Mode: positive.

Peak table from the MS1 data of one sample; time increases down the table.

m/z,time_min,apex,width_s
712.666,15.98,2.5e1,8
136.020,15.98,2.4e1,17
685.651,15.98,2.1e1,4
101.961,15.98,1.1e1,7
642.590,15.99,4.9e1,9
600.539,15.99,4.8e1,4
611.603,15.99,4.5e1,9
587.519,15.99,2.6e1,5
138.968,15.99,1.0e1,4
589.536,16.00,4.1e1,4
684.629,16.00,3.0e1,6
500.505,16.00,2.9e1,19
579.559,16.01,6.5e1,5
572.514,16.01,4.3e1,3
704.683,16.01,3.6e1,7
675.647,16.01,3.1e1,4
647.610,16.02,4.2e1,7
631.591,16.02,4.2e1,3
528.529,16.02,3.7e1,4
645.609,16.02,3.3e1,7
702.858,16.02,1.4e1,2
722.623,16.02,1.2e1,5
614.543,16.02,6.2e1,5
512.514,16.02,6.0e1,3
496.471,16.02,5.2e1,6
619.591,16.02,5.2e1,5
577.536,16.02,5.0e1,12
670.606,16.02,3.6e1,4
470.449,16.02,2.5e1,5
397.284,16.03,5.2e1,5
498.487,16.03,4.5e1,12
601.537,16.03,3.1e1,7
612.628,16.03,2.9e1,3
717.694,16.03,2.2e1,4
223.986,16.03,2.1e1,6
701.652,16.03,2.0e1,3
660.624,16.04,6.1e1,10
383.297,16.04,3.3e1,4
683.617,16.04,2.1e1,4
113.016,16.04,2.0e1,6
534.487,16.05,6.2e1,5
658.621,16.05,5.7e1,21
645.594,16.05,3.4e1,6
518.465,16.05,2.9e1,4
706.703,16.05,2.9e1,4
504.448,16.05,2.5e1,6
802.791,16.05,1.4e1,4
676.647,16.06,5.8e1,4
563.528,16.06,4.8e1,11
702.685,16.06,3.9e1,10
523.495,16.06,3.4e1,10
140.995,16.06,3.0e1,6
643.596,16.06,2.7e1,6
521.481,16.06,2.5e1,5
705.691,16.06,2.5e1,4
142.985,16.06,1.9e1,3
738.691,16.06,1.5e1,7
485.478,16.06,1.0e1,4
589.546,16.07,5.3e1,5
628.561,16.07,5.1e1,7
633.615,16.07,5.0e1,6
338.333,16.07,3.8e1,4
704.697,16.07,3.7e1,7
684.628,16.07,3.5e1,7
362.922,16.07,2.7e1,6
736.749,16.07,1.8e1,3
591.549,16.08,6.4e1,3
631.582,16.08,4.5e1,14
670.615,16.08,4.4e1,8
146.979,16.08,3.9e1,35
413.262,16.08,3.3e1,6
265.959,16.08,3.2e1,7
533.470,16.08,2.2e1,4
136.015,16.08,1.8e1,8
838.825,16.08,1.5e1,4
510.491,16.08,6.3e1,11
666.667,16.08,6.3e1,6
614.555,16.08,5.8e1,4
664.657,16.08,5.6e1,5
158.961,16.08,5.4e1,10
551.520,16.08,4.4e1,11
671.609,16.08,2.2e1,6
607.588,16.09,5.8e1,20
635.619,16.09,5.2e1,22
508.483,16.09,5.1e1,3
633.605,16.09,4.5e1,29
686.650,16.09,4.1e1,7
484.476,16.09,3.2e1,4
653.656,16.09,2.9e1,9
573.506,16.09,2.2e1,8
507.469,16.09,1.9e1,5
142.991,16.09,1.6e1,3
557.595,16.09,1.3e1,5
729.699,16.09,1.2e1,5
649.629,16.10,4.3e1,3
494.462,16.10,3.9e1,9
558.497,16.10,3.8e1,5
482.460,16.10,3.3e1,3
458.459,16.10,2.2e1,4
110.017,16.10,1.5e1,23
326.867,16.10,1.1e1,4
526.521,16.11,6.4e1,3
542.544,16.11,5.0e1,5
546.490,16.11,4.7e1,15
549.511,16.11,4.1e1,10
544.478,16.11,3.1e1,4
113.012,16.11,2.3e1,7
502.432,16.11,1.3e1,4
593.577,16.12,6.0e1,5
600.537,16.12,5.2e1,3
430.907,16.12,4.4e1,10
639.650,16.12,3.8e1,10
511.495,16.12,3.0e1,9
634.873,16.12,2.5e1,4
514.516,16.12,2.5e1,3
486.496,16.12,2.4e1,10
520.478,16.13,5.6e1,13
621.595,16.13,5.5e1,4
553.546,16.13,5.1e1,9
586.527,16.13,4.9e1,4
700.670,16.13,4.3e1,5
561.518,16.13,3.5e1,4
541.541,16.13,3.3e1,3
497.474,16.13,2.2e1,6
652.657,16.13,6.2e1,17
537.506,16.13,3.7e1,7
673.632,16.13,3.1e1,8
517.431,16.13,1.3e1,4
565.547,16.14,6.3e1,16
617.570,16.14,4.6e1,6
686.641,16.14,4.1e1,5
660.629,16.15,6.3e1,12
605.571,16.15,5.4e1,4
338.341,16.15,3.9e1,4
704.684,16.15,3.6e1,5
265.964,16.15,2.8e1,3
103.953,16.15,2.7e1,5
939.581,16.15,1.4e1,4
644.604,16.16,6.1e1,14
555.552,16.16,3.6e1,5
525.509,16.16,3.6e1,5
700.659,16.16,3.4e1,7
506.458,16.16,3.3e1,14
716.696,16.16,2.6e1,5
143.068,16.16,2.6e1,8
861.478,16.16,2.4e1,3
528.421,16.16,1.1e1,3
129.987,16.17,1.9e1,8
470.470,16.17,1.7e1,4
243.880,16.17,1.4e1,4
508.479,16.18,5.2e1,4
628.567,16.18,5.1e1,5
184.980,16.18,4.1e1,3
675.645,16.18,3.2e1,7
506.467,16.18,3.2e1,6
626.644,16.18,3.0e1,6
718.707,16.18,2.7e1,6
688.656,16.19,4.9e1,5
570.584,16.19,3.9e1,9
535.497,16.19,3.7e1,22
657.598,16.19,3.4e1,10
679.685,16.19,3.1e1,10
362.920,16.19,3.0e1,3
484.475,16.19,2.8e1,3
513.519,16.19,2.8e1,6
591.551,16.19,5.4e1,5
692.688,16.19,4.3e1,8
556.576,16.19,3.9e1,9
734.736,16.19,2.7e1,4
659.620,16.19,2.7e1,5
526.520,16.20,6.0e1,3
600.545,16.20,4.7e1,7
549.513,16.20,4.2e1,11
541.543,16.20,4.0e1,4
500.497,16.20,2.8e1,4
497.482,16.20,2.2e1,8
478.428,16.20,1.7e1,5
502.409,16.20,1.4e1,4
662.639,16.21,6.3e1,8
534.494,16.21,6.0e1,16
553.536,16.21,5.7e1,11
637.630,16.21,4.8e1,6
586.532,16.21,3.9e1,3
597.617,16.21,3.3e1,3
540.544,16.22,6.5e1,5
595.589,16.22,5.9e1,13
658.612,16.22,5.5e1,8
937.569,16.22,5.4e1,5
184.984,16.22,3.3e1,7
729.699,16.22,1.8e1,4
483.464,16.22,1.6e1,5
628.576,16.23,4.8e1,8
626.541,16.23,3.0e1,7
407.322,16.23,2.6e1,11
742.707,16.23,2.0e1,3
397.290,16.23,1.6e1,5
507.465,16.23,1.5e1,5
526.530,16.24,5.2e1,4
508.470,16.24,4.6e1,7
559.490,16.24,3.0e1,6
694.679,16.24,2.7e1,6
633.597,16.24,5.1e1,28
546.500,16.24,4.8e1,5
549.502,16.24,4.1e1,6
143.960,16.24,3.9e1,6
539.528,16.24,3.9e1,3
532.474,16.24,3.5e1,3
492.452,16.24,2.2e1,8
685.446,16.24,1.8e1,5
678.665,16.25,5.5e1,8
673.640,16.25,3.5e1,5
601.553,16.25,3.0e1,6
712.653,16.25,2.9e1,7
485.358,16.25,2.1e1,10
570.448,16.25,1.5e1,5
158.965,16.26,5.0e1,4
551.529,16.26,4.9e1,3
525.519,16.26,3.7e1,6
480.458,16.26,2.4e1,5
717.669,16.26,2.2e1,5
369.283,16.26,1.1e1,4
672.628,16.27,5.0e1,19
617.574,16.27,4.9e1,7
661.636,16.27,4.7e1,16
669.595,16.27,2.7e1,5
577.536,16.28,5.6e1,14
651.652,16.28,3.9e1,12
547.497,16.28,3.0e1,5
740.673,16.28,1.5e1,5
628.564,16.29,5.2e1,3
591.551,16.29,4.7e1,3
141.956,16.29,2.2e1,7
710.670,16.29,1.9e1,6
697.624,16.29,1.7e1,6
186.143,16.29,1.6e1,5
660.635,16.30,6.2e1,7
482.460,16.30,3.7e1,5
647.618,16.30,3.5e1,6
523.505,16.30,3.3e1,3
698.639,16.30,3.2e1,2
484.469,16.30,3.0e1,7
705.701,16.30,2.7e1,5
612.520,16.30,2.7e1,5
516.444,16.30,1.8e1,5
692.688,16.30,4.7e1,6
520.481,16.30,4.7e1,3
686.650,16.30,4.6e1,6
508.479,16.30,4.0e1,4
511.496,16.30,3.1e1,4
103.956,16.30,2.6e1,15
143.064,16.30,2.4e1,8
385.294,16.30,1.8e1,3
469.439,16.30,8.1e0,4
638.631,16.31,6.3e1,3
678.669,16.31,5.8e1,4
937.577,16.31,5.3e1,5
140.990,16.31,2.1e1,5
683.648,16.31,1.7e1,5
659.598,16.32,4.0e1,5
170.097,16.32,1.4e1,6
615.549,16.33,3.4e1,5
528.539,16.33,3.3e1,3
338.337,16.33,3.2e1,7
697.638,16.33,1.8e1,6
110.016,16.33,1.6e1,10
756.704,16.33,1.4e1,3
588.531,16.34,6.6e1,4
676.662,16.34,6.2e1,11
609.606,16.34,5.7e1,15
605.587,16.34,5.0e1,5
631.594,16.34,4.3e1,6
362.920,16.34,3.7e1,9
684.640,16.34,3.4e1,4
507.473,16.34,1.7e1,5
690.686,16.35,4.9e1,7
572.505,16.35,3.7e1,4
693.687,16.35,2.6e1,3
658.626,16.35,5.1e1,5
702.669,16.35,4.4e1,8
570.589,16.35,4.2e1,4
555.563,16.35,3.7e1,7
532.480,16.35,3.2e1,5
702.852,16.35,2.2e1,4
457.301,16.35,1.2e1,4
839.472,16.35,1.1e1,2
614.563,16.36,4.4e1,4
498.496,16.36,4.3e1,8
639.646,16.36,3.4e1,5
689.674,16.36,2.7e1,3
504.448,16.36,2.0e1,10
483.457,16.36,1.8e1,10
136.016,16.36,1.5e1,6
600.532,16.37,5.7e1,8
628.570,16.37,4.5e1,8
569.574,16.37,4.4e1,6
549.515,16.37,3.4e1,9
521.484,16.37,3.2e1,9
716.684,16.37,2.9e1,7
525.500,16.37,2.6e1,4
557.569,16.37,2.0e1,4
115.086,16.37,1.4e1,9
595.581,16.38,6.3e1,7
642.583,16.38,5.2e1,3
496.479,16.38,4.5e1,5
407.328,16.38,2.5e1,4
528.552,16.38,2.0e1,4
734.761,16.38,2.0e1,5
722.649,16.38,1.7e1,6
861.453,16.38,1.4e1,5
551.532,16.39,5.0e1,8
583.579,16.39,4.1e1,4
680.689,16.39,3.7e1,6
561.514,16.39,3.3e1,10
663.458,16.39,1.8e1,5
744.732,16.39,1.6e1,5
733.746,16.39,1.3e1,3
581.571,16.40,6.4e1,6
143.958,16.40,2.9e1,5
184.980,16.40,2.5e1,4
703.669,16.40,2.1e1,5
727.689,16.40,1.0e1,4
548.507,16.41,6.2e1,11
526.521,16.41,6.0e1,4
603.554,16.41,5.6e1,29
619.598,16.41,5.1e1,4
546.483,16.41,4.0e1,5
500.511,16.41,2.3e1,4
485.361,16.41,2.0e1,3
589.533,16.41,4.0e1,9
565.551,16.42,5.8e1,5
567.559,16.42,5.4e1,6
540.534,16.43,6.2e1,5
512.512,16.43,5.7e1,15
553.540,16.43,4.6e1,4
672.638,16.43,4.4e1,10
670.602,16.43,4.1e1,5
669.582,16.43,2.4e1,8
393.297,16.43,1.4e1,12
574.517,16.44,6.0e1,10
690.671,16.44,4.9e1,5
937.579,16.44,4.6e1,10
129.985,16.44,2.5e1,18
701.659,16.44,2.3e1,5
304.966,16.44,8.1e0,5
443.315,16.45,3.0e1,5
706.688,16.45,2.8e1,5
115.084,16.45,2.3e1,4
732.716,16.45,2.2e1,5
530.460,16.45,2.2e1,3
746.723,16.45,1.9e1,4
478.432,16.45,1.8e1,3
471.350,16.45,1.3e1,5
146.979,16.46,4.2e1,16
496.486,16.46,4.1e1,5
601.533,16.46,3.9e1,10
537.904,16.46,1.8e1,4
456.452,16.46,1.3e1,3
664.664,16.46,6.5e1,21
638.639,16.46,6.2e1,5
652.654,16.46,5.2e1,3
635.626,16.46,4.7e1,3
551.523,16.46,4.7e1,10
793.550,16.46,4.6e1,3
413.272,16.46,4.5e1,2
539.523,16.46,3.6e1,5
626.646,16.46,2.6e1,5
514.526,16.46,2.5e1,4
655.576,16.46,2.4e1,5
607.595,16.47,6.3e1,5
548.515,16.47,5.9e1,4
615.552,16.47,3.9e1,10
601.547,16.47,2.6e1,6
103.956,16.47,2.4e1,11
685.417,16.47,1.5e1,3
644.604,16.48,5.8e1,18
567.551,16.48,5.1e1,5
591.555,16.48,4.9e1,9
583.589,16.48,4.7e1,8
647.614,16.48,3.8e1,8
687.651,16.48,1.9e1,4
709.739,16.48,1.6e1,5
577.540,16.49,5.8e1,7
637.632,16.49,5.0e1,16
508.484,16.49,3.9e1,7
520.471,16.49,3.7e1,7
708.703,16.49,3.1e1,5
714.671,16.49,3.0e1,14
518.463,16.49,2.9e1,10
484.485,16.49,2.8e1,4
671.609,16.49,2.4e1,8
607.583,16.50,5.6e1,11
510.497,16.50,4.4e1,4
565.541,16.50,4.3e1,6
706.720,16.50,2.9e1,5
904.724,16.50,1.5e1,5
569.576,16.51,3.7e1,7
498.499,16.51,3.4e1,5
482.451,16.51,3.2e1,4
679.676,16.51,2.9e1,4
398.342,16.51,2.2e1,4
